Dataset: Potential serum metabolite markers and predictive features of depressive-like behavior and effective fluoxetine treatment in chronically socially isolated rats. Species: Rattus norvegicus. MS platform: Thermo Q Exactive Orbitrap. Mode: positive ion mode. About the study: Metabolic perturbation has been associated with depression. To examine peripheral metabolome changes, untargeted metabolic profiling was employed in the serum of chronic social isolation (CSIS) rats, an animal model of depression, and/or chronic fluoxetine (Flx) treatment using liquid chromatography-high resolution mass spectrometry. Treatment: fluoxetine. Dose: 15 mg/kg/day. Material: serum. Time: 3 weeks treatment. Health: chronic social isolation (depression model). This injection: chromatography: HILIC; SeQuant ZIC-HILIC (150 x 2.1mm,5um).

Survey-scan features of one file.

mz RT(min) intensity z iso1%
83.0805 25.10 4.4e4 - -
81.0477 25.15 2.5e4 - -
118.0860 25.26 1.1e6 - -
105.0421 25.26 8.8e5 - -
84.0805 25.26 8.0e5 - -
123.0550 25.26 6.1e5 - -
90.0912 25.26 6.0e5 - -
84.0572 25.26 5.0e5 - -
130.0860 25.26 3.4e5 - -
88.0391 25.26 3.2e5 - -
60.0446 25.26 2.7e5 1 4
141.1131 25.26 2.6e5 - -
108.0679 25.26 2.2e5 - -
104.0704 25.26 2.1e5 - -
83.0712 25.26 3.1e4 - -
235.0893 25.26 2.7e4 - -
121.0718 25.26 2.4e4 - -
83.0689 25.32 6.8e4 - -
239.0966 25.32 4.0e4 - -
132.9869 25.32 2.4e4 - -
116.0704 25.43 4.7e5 - -
60.0558 25.43 3.1e5 - -
83.0804 25.43 4.9e4 - -
354.3354 25.43 2.4e4 - -
115.0538 25.43 2.3e4 - -
84.0806 25.48 6.3e5 - -
123.0550 25.59 5.2e5 - -
133.0631 25.59 2.1e4 - -
83.0497 25.65 2.9e4 - -
83.0577 25.70 4.2e5 - -
88.0755 25.76 9.8e5 - -
60.0446 25.76 2.2e5 1 6
83.0513 25.76 5.4e4 - -
130.1588 25.81 5.6e5 - -
74.0600 25.98 3.4e5 - -
88.0391 25.98 3.0e5 - -
197.0004 26.03 7.6e5 - -
105.0423 26.03 7.4e5 - -
154.9898 26.03 5.3e5 - -
224.0111 26.03 4.4e5 - -
138.9950 26.03 4.2e5 - -
141.1131 26.03 2.2e5 - -
180.0215 26.03 1.9e5 - -
67.0417 26.03 1.7e5 - -
110.0198 26.03 1.7e5 - -
184.9852 26.03 1.5e5 - -
180.9894 26.03 1.4e5 - -
226.0115 26.03 9.8e4 - -
141.9579 26.03 9.3e4 - -
169.9769 26.03 8.3e4 - -
157.0056 26.03 6.9e4 - -
186.9806 26.03 6.4e4 - -
153.0106 26.03 5.4e4 - -
238.0265 26.03 4.2e4 - -
83.0684 26.14 8.7e4 - -
83.0507 26.14 5.2e4 - -
118.0860 26.20 1.0e6 - -
96.0571 26.20 2.6e4 - -
108.0679 26.26 2.8e5 - -
69.0447 26.26 9.6e4 - -
238.1113 26.26 6.4e4 - -
64.0159 26.37 5.8e5 - -
133.0631 26.37 2.6e4 - -
90.0911 26.42 5.4e5 - -
130.0860 26.42 3.2e5 - -
88.1118 26.42 1.6e5 - -
81.0421 26.42 5.4e4 - -
64.0159 26.48 6.9e5 - -
84.0572 26.59 4.7e5 - -
64.0159 26.70 7.0e5 - -
60.0446 26.70 2.6e5 - -
67.0417 26.70 2.0e5 - -
83.0805 26.70 4.8e4 - -
96.0571 26.70 2.6e4 - -
88.0391 26.75 3.6e5 - -
141.1132 26.75 2.2e5 - -
83.0393 26.75 4.6e4 - -
100.0789 26.75 2.4e4 - -
82.0481 26.92 2.9e5 - -
72.0807 26.92 1.9e5 - -
88.0755 26.98 7.6e5 - -
90.0911 26.98 5.0e5 - -
123.0550 26.98 4.0e5 - -
66.0339 26.98 1.3e5 - -
106.0524 26.98 4.6e4 - -
105.0421 27.09 7.2e5 - -
84.0572 27.09 5.5e5 - -
83.0801 27.14 4.8e4 - -
68.0495 27.14 2.3e4 - -
67.0417 27.20 2.2e5 - -
81.0418 27.20 5.1e4 - -
79.0290 27.25 3.4e5 - -
133.0631 27.25 3.3e4 - -
118.0860 27.31 1.0e6 - -
64.0159 27.31 6.1e5 - -
116.0704 27.31 5.2e5 - -
108.0680 27.31 3.7e5 - -
130.1588 27.31 3.0e5 - -
100.0720 27.31 2.7e4 - -
165.9251 27.47 3.1e4 - -
